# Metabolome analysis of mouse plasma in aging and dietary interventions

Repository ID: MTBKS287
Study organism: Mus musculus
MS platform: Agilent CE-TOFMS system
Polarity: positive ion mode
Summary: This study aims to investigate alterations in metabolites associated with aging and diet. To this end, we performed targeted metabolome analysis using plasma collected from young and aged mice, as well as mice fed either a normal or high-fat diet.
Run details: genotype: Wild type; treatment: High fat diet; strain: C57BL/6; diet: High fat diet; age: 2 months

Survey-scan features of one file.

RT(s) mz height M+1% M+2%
334 457.353 3.2e3 - -
335 101.009 2.3e3 - -
335 66.742 4.0e3 - -
336 67.446 2.3e3 - -
337 64.020 3.6e3 - -
337 87.080 2.7e3 - -
337 66.371 6.4e3 - -
338 182.033 3.4e3 - -
338 487.358 3.1e3 - -
340 66.549 5.0e3 - -
340 93.053 4.0e3 - -
341 97.203 2.6e3 - -
341 68.023 3.7e3 - -
341 67.200 3.2e3 - -
343 68.076 2.5e3 - -
343 325.271 3.6e3 - -
343 67.021 3.4e3 - -
345 162.990 3.8e3 - -
345 64.977 2.7e3 - -
346 66.803 3.7e3 - -
346 87.079 2.8e3 - -
347 153.035 6.4e3 - -
348 66.662 4.5e3 - -
348 67.162 3.4e3 - -
349 297.245 2.5e3 - -
350 116.986 4.2e3 - -
350 64.018 3.4e3 - -
351 152.047 2.5e3 - -
351 135.028 3.0e3 - -
352 162.991 3.8e3 - -
352 93.050 3.3e3 - -
352 67.361 2.5e3 - -
353 84.962 2.8e3 - -
353 64.905 2.2e3 - -
353 116.996 4.5e3 - -
353 165.014 2.9e3 - -
354 107.073 3.8e3 - -
354 67.285 2.8e3 - -
355 66.766 4.1e3 - -
355 97.171 3.8e3 - -
